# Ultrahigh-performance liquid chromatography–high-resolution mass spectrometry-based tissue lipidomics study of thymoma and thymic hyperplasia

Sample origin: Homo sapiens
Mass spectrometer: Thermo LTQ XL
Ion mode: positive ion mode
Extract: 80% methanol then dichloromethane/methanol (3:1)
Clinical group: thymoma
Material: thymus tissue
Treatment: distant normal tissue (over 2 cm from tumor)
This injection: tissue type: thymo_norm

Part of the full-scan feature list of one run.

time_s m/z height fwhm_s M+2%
32 480.180 3.9e4 8 -
32 641.352 3.8e4 5 -
32 1053.410 3.8e4 6 -
32 282.170 3.7e4 5 -
32 692.439 3.7e4 6 -
32 521.292 3.4e4 4 -
32 685.377 3.2e4 4 -
32 336.123 2.9e4 4 -
32 541.258 2.7e4 5 -
32 150.058 2.7e4 8 -
32 535.717 2.6e4 4 -
32 554.218 2.3e4 4 -
32 661.248 2.0e4 7 -
32 629.312 1.8e4 5 -
32 829.300 1.3e4 5 -
33 592.370 7.8e4 6 -
33 105.042 7.0e4 6 -
33 226.951 6.3e4 4 -
33 340.157 5.7e4 5 -
33 453.208 5.1e4 6 -
33 580.235 5.0e4 9 -
33 648.414 4.8e4 7 -
33 514.200 4.5e4 5 -
33 147.076 4.4e4 9 -
33 256.176 4.3e4 5 -
33 796.278 4.2e4 7 -
33 509.274 3.9e4 4 -
33 173.078 3.6e4 4 -
33 172.094 3.6e4 4 -
33 389.138 3.4e4 4 -
33 126.021 3.3e4 5 -
33 277.105 3.3e4 4 -
33 465.247 3.1e4 5 -
33 321.130 3.0e4 6 -
33 735.258 3.0e4 10 -
33 269.178 2.9e4 4 -
33 120.065 2.9e4 7 -
33 794.764 2.7e4 27 -
33 413.175 2.5e4 5 -
33 528.714 2.5e4 5 -
33 406.190 2.5e4 3 -
33 511.212 2.3e4 6 -
33 428.285 2.2e4 4 -
34 504.318 7.6e4 6 -
34 680.422 6.2e4 6 -
34 482.696 6.0e4 13 -
34 283.741 4.9e4 16 -
34 578.218 4.8e4 9 -
34 215.125 4.3e4 3 -
34 887.320 3.6e4 6 -
34 571.721 3.6e4 11 -
34 497.196 3.0e4 11 -
34 525.247 2.9e4 5 -
34 623.740 2.6e4 12 -
34 415.268 2.3e4 5 -
34 587.199 1.9e4 6 -
34 701.354 1.6e4 7 -
34 758.285 1.5e4 11 -
35 273.167 7.1e4 4 -
35 196.812 6.2e4 9 -
35 165.102 5.3e4 3 -
35 454.201 4.6e4 6 -
35 331.208 4.2e4 4 -
35 765.316 4.0e4 6 -
35 768.473 3.5e4 7 -
35 182.081 3.3e4 9 -
35 613.299 3.1e4 6 -
35 306.263 3.0e4 4 -
35 205.097 2.8e4 6 -
35 133.097 2.7e4 4 -
35 617.745 2.6e4 11 -
35 571.223 2.6e4 10 -
35 334.295 2.6e4 3 -
35 569.275 2.5e4 6 -
35 557.206 2.4e4 7 -
35 623.252 2.4e4 7 -
35 242.925 2.3e4 3 -
35 463.191 2.2e4 4 -
35 637.399 2.2e4 5 -
35 735.272 1.8e4 6 -
35 707.778 1.8e4 7 -
35 720.286 1.6e4 8 -
36 540.216 6.4e4 7 -
36 544.362 6.1e4 3 -
36 615.226 4.3e4 6 -
36 518.309 4.0e4 8 -
36 647.252 3.9e4 7 -
36 605.242 3.4e4 7 -
36 535.216 3.3e4 9 -
36 148.060 3.2e4 14 -
36 150.091 3.0e4 3 -
36 723.265 2.7e4 11 -
36 691.277 2.3e4 8 -
36 573.233 2.2e4 20 -
36 705.259 2.2e4 6 -
36 106.049 2.2e4 5 -
36 662.253 2.1e4 11 -
36 617.917 1.9e4 18 -
36 476.263 1.8e4 6 -
36 643.236 1.6e4 10 -
